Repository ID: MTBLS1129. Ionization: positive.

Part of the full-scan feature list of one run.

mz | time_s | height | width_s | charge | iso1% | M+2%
615.891 | 250 | 6.2e4 | 2 | - | - | -
627.725 | 250 | 6.1e4 | 2 | - | - | -
745.256 | 250 | 5.2e4 | 2 | - | - | -
925.573 | 250 | 4.7e4 | 2 | - | - | -
915.555 | 250 | 4.7e4 | 2 | 2 | 68 | -
537.906 | 250 | 4.4e4 | 2 | - | - | -
531.765 | 250 | 4.3e4 | 2 | - | - | -
619.214 | 250 | 4.2e4 | 1 | - | - | -
537.194 | 250 | 4.2e4 | 1 | - | - | -
926.564 | 250 | 4.0e4 | 1 | - | - | -
743.664 | 250 | 3.8e4 | 2 | - | - | -
538.609 | 250 | 3.8e4 | 2 | - | - | -
626.717 | 250 | 3.4e4 | 2 | - | - | -
627.866 | 250 | 3.4e4 | 2 | - | - | -
738.229 | 250 | 3.2e4 | 1 | - | - | -
620.568 | 250 | 3.1e4 | 1 | - | - | -
538.459 | 250 | 3.1e4 | 2 | - | - | -
735.660 | 250 | 3.0e4 | 2 | - | - | -
926.314 | 250 | 2.9e4 | 1 | 2 | 140 | -
619.860 | 250 | 2.8e4 | 1 | - | - | -
537.338 | 250 | 2.8e4 | 1 | - | - | -
737.831 | 250 | 2.3e4 | 1 | - | - | -
635.386 | 250 | 6.2e4 | 4 | 3 | 107 | -
753.073 | 250 | 5.7e4 | 2 | 1 | 75 | -
620.883 | 250 | 5.6e4 | 2 | - | - | -
753.465 | 250 | 5.3e4 | 2 | - | - | -
543.483 | 250 | 5.0e4 | 2 | - | - | -
631.576 | 250 | 5.0e4 | 2 | - | - | -
936.330 | 250 | 4.8e4 | 1 | 2 | 74 | -
754.658 | 250 | 4.4e4 | 2 | - | - | -
625.706 | 250 | 4.3e4 | 2 | - | - | -
937.816 | 250 | 4.0e4 | 2 | - | - | -
547.478 | 250 | 4.0e4 | 2 | - | - | -
937.570 | 250 | 3.7e4 | 2 | - | - | -
635.872 | 250 | 3.5e4 | 2 | 2 | 111 | -
628.571 | 250 | 3.5e4 | 1 | - | - | -
752.468 | 250 | 3.3e4 | 2 | - | - | -
642.372 | 250 | 3.3e4 | 2 | - | - | -
538.332 | 250 | 3.1e4 | 6 | - | - | -
761.474 | 250 | 6.1e4 | 2 | - | - | -
761.681 | 250 | 6.0e4 | 3 | - | - | -
550.625 | 250 | 5.9e4 | 3 | - | - | -
637.906 | 250 | 5.9e4 | 2 | - | - | -
630.730 | 250 | 5.6e4 | 2 | - | - | -
635.077 | 250 | 5.2e4 | 2 | - | - | -
635.553 | 250 | 5.0e4 | 2 | - | - | -
642.232 | 250 | 4.8e4 | 2 | - | - | -
556.622 | 250 | 4.7e4 | 2 | - | - | -
640.216 | 250 | 4.5e4 | 3 | - | - | -
762.273 | 250 | 4.4e4 | 2 | - | - | -
762.869 | 250 | 4.1e4 | 2 | - | - | -
543.627 | 250 | 4.0e4 | 2 | - | - | -
761.878 | 250 | 4.0e4 | 2 | - | - | -
629.221 | 250 | 3.9e4 | 2 | - | - | -
947.339 | 250 | 3.9e4 | 1 | 2 | 72 | -
947.587 | 250 | 3.9e4 | 2 | - | - | -
544.762 | 250 | 3.7e4 | 2 | - | - | -
543.770 | 250 | 3.6e4 | 1 | - | - | -
959.828 | 250 | 3.5e4 | 2 | - | - | -
544.618 | 250 | 3.5e4 | 2 | - | - | -
551.338 | 250 | 3.5e4 | 2 | - | - | -
948.825 | 250 | 3.3e4 | 1 | - | - | -
549.076 | 250 | 3.3e4 | 1 | - | - | -
639.872 | 250 | 3.1e4 | 1 | 2 | 96 | -
557.322 | 250 | 2.8e4 | 2 | - | - | -
633.367 | 250 | 2.6e4 | 1 | 2 | 110 | -
761.271 | 250 | 2.6e4 | 1 | - | - | -
767.458 | 250 | 2.5e4 | 4 | - | - | -
547.773 | 250 | 2.1e4 | 1 | - | - | -
556.775 | 251 | 6.2e4 | 2 | - | - | -
771.277 | 251 | 6.2e4 | 2 | - | - | -
549.771 | 251 | 6.1e4 | 2 | - | - | -
653.410 | 251 | 5.7e4 | 2 | - | - | -
642.078 | 251 | 5.6e4 | 2 | - | - | -
770.282 | 251 | 5.6e4 | 2 | - | - | -
556.912 | 251 | 5.6e4 | 2 | - | - | -
556.207 | 251 | 5.5e4 | 2 | - | - | -
556.062 | 251 | 5.4e4 | 2 | - | - | -
770.478 | 251 | 5.2e4 | 2 | - | - | -
644.736 | 251 | 5.2e4 | 2 | - | - | -
780.079 | 251 | 5.1e4 | 2 | 1 | 61 | -
553.776 | 251 | 5.0e4 | 2 | - | - | -
779.288 | 251 | 5.0e4 | 2 | - | - | -
557.624 | 251 | 4.6e4 | 2 | - | - | -
557.482 | 251 | 4.5e4 | 2 | - | - | -
637.401 | 251 | 4.4e4 | 2 | - | - | -
550.336 | 251 | 4.3e4 | 3 | - | - | -
770.688 | 251 | 4.2e4 | 2 | - | - | -
642.894 | 251 | 4.1e4 | 2 | 3 | 84 | -
643.728 | 251 | 4.0e4 | 2 | - | - | -
771.675 | 251 | 3.9e4 | 2 | - | - | -
772.472 | 251 | 3.9e4 | 2 | - | - | -
649.379 | 251 | 3.9e4 | 2 | 2 | 75 | -
771.082 | 251 | 3.8e4 | 2 | - | - | -
649.736 | 251 | 3.8e4 | 3 | 2 | 117 | -
772.266 | 251 | 3.7e4 | 2 | - | - | -
958.593 | 251 | 3.7e4 | 2 | 1 | 84 | -
563.346 | 251 | 3.6e4 | 2 | - | - | -
551.190 | 251 | 3.6e4 | 3 | - | - | -
656.897 | 251 | 3.5e4 | 3 | 3 | 67 | -
554.471 | 251 | 3.4e4 | 2 | - | - | -
958.339 | 251 | 3.3e4 | 2 | - | - | -
560.626 | 251 | 3.2e4 | 2 | - | - | -
636.726 | 251 | 3.1e4 | 1 | - | - | -
641.719 | 251 | 2.6e4 | 2 | - | - | -
772.069 | 251 | 2.6e4 | 1 | - | - | -
645.402 | 251 | 2.5e4 | 2 | - | - | -
770.085 | 251 | 2.2e4 | 2 | - | - | -
758.465 | 251 | 2.1e4 | 2 | - | - | -
562.497 | 251 | 6.1e4 | 2 | - | - | -
563.205 | 251 | 6.0e4 | 2 | - | - | -
780.282 | 251 | 5.3e4 | 2 | 1 | 63 | -
555.927 | 251 | 5.0e4 | 1 | - | - | -
568.937 | 251 | 4.7e4 | 2 | - | - | -
779.094 | 251 | 4.6e4 | 2 | - | - | -
646.400 | 251 | 4.6e4 | 2 | 2 | 79 | -
652.742 | 251 | 4.5e4 | 3 | - | - | -
553.625 | 251 | 4.3e4 | 3 | - | - | -
788.091 | 251 | 4.3e4 | 2 | - | - | -
563.772 | 251 | 4.3e4 | 2 | - | - | -
780.478 | 251 | 4.1e4 | 2 | - | - | -
779.881 | 251 | 4.1e4 | 1 | 1 | 63 | -
656.738 | 251 | 4.0e4 | 2 | 2 | 58 | -
787.889 | 251 | 3.9e4 | 2 | - | - | -
647.378 | 251 | 3.7e4 | 2 | - | - | -
563.916 | 251 | 3.3e4 | 2 | - | - | -
969.598 | 251 | 3.3e4 | 2 | 1 | 88 | -
969.345 | 251 | 3.1e4 | 2 | - | - | -
970.842 | 251 | 3.1e4 | 2 | - | - | -
560.775 | 251 | 3.1e4 | 2 | - | - | -
561.936 | 251 | 3.0e4 | 2 | - | - | -
565.631 | 251 | 3.0e4 | 2 | - | - | -
654.881 | 251 | 2.9e4 | 2 | - | - | -
657.381 | 251 | 2.9e4 | 2 | - | - | -
570.206 | 251 | 2.8e4 | 2 | - | - | -
567.787 | 251 | 2.8e4 | 2 | - | - | -
648.378 | 251 | 2.8e4 | 3 | - | - | -
570.330 | 251 | 2.7e4 | 2 | - | - | -
565.784 | 251 | 2.6e4 | 1 | - | - | -
658.383 | 251 | 2.0e4 | 2 | - | - | -
569.348 | 251 | 5.7e4 | 2 | - | - | -
574.789 | 251 | 5.1e4 | 2 | - | - | -
569.638 | 251 | 5.0e4 | 3 | - | - | -
562.641 | 251 | 5.0e4 | 2 | - | - | -
788.885 | 251 | 4.9e4 | 2 | - | - | -
576.487 | 251 | 4.4e4 | 2 | - | - | -
668.079 | 251 | 4.2e4 | 3 | 3 | 73 | -
789.086 | 251 | 4.1e4 | 3 | - | - | -
661.572 | 251 | 4.0e4 | 2 | - | - | -
567.937 | 251 | 3.9e4 | 2 | - | - | -
569.208 | 251 | 3.8e4 | 2 | - | - | -
572.497 | 251 | 3.8e4 | 2 | - | - | -
797.684 | 251 | 3.8e4 | 2 | 1 | 69 | -
563.624 | 251 | 3.7e4 | 2 | - | - | -
570.058 | 251 | 3.4e4 | 2 | - | - | -
568.087 | 251 | 3.4e4 | 2 | - | - | -
789.285 | 251 | 3.4e4 | 2 | - | - | -
788.296 | 251 | 3.2e4 | 1 | - | - | -
566.207 | 251 | 3.1e4 | 2 | - | - | -
668.249 | 251 | 3.1e4 | 2 | 3 | 175 | -
788.685 | 251 | 3.0e4 | 2 | - | - | -
655.734 | 251 | 2.9e4 | 1 | - | - | -
576.205 | 251 | 2.7e4 | 2 | - | - | -
666.749 | 251 | 2.7e4 | 2 | - | - | -
679.396 | 251 | 2.6e4 | 2 | - | - | -
664.740 | 251 | 2.6e4 | 2 | - | - | -
992.602 | 251 | 2.4e4 | 3 | - | - | -
571.784 | 251 | 2.3e4 | 2 | - | - | -
578.484 | 251 | 2.2e4 | 2 | - | - | -
669.387 | 251 | 2.0e4 | 2 | - | - | -
981.349 | 251 | 1.9e4 | 1 | 2 | 157 | -
575.074 | 252 | 6.2e4 | 2 | - | - | -
667.096 | 252 | 6.1e4 | 2 | - | - | -
581.363 | 252 | 5.7e4 | 2 | - | - | -
582.071 | 252 | 5.2e4 | 2 | - | - | -
581.508 | 252 | 4.8e4 | 2 | - | - | -
674.259 | 252 | 4.5e4 | 2 | 3 | 106 | -
578.789 | 252 | 4.3e4 | 2 | - | - | -
575.221 | 252 | 4.2e4 | 2 | - | - | -
575.500 | 252 | 4.1e4 | 2 | - | - | -
575.926 | 252 | 4.0e4 | 2 | - | - | -
666.923 | 252 | 3.8e4 | 2 | 3 | 106 | -
580.514 | 252 | 3.8e4 | 2 | - | - | -
796.902 | 252 | 3.4e4 | 2 | - | - | -
571.938 | 252 | 3.3e4 | 2 | - | - | -
675.600 | 252 | 3.3e4 | 2 | - | - | -
576.636 | 252 | 3.2e4 | 2 | - | - | -
659.412 | 252 | 2.9e4 | 2 | - | - | -
991.357 | 252 | 2.9e4 | 2 | 1 | 60 | -
798.090 | 252 | 2.9e4 | 2 | - | - | -
578.639 | 252 | 2.8e4 | 2 | - | - | -
672.245 | 252 | 2.7e4 | 2 | - | - | -
805.901 | 252 | 2.7e4 | 2 | - | - | -
806.495 | 252 | 2.7e4 | 2 | - | - | -
797.095 | 252 | 2.6e4 | 2 | - | - | -
991.614 | 252 | 2.5e4 | 2 | - | - | -
576.067 | 252 | 2.4e4 | 2 | - | - | -
568.234 | 252 | 2.3e4 | 2 | - | - | -
575.359 | 252 | 2.0e4 | 2 | - | - | -
670.390 | 252 | 1.9e4 | 3 | - | - | -
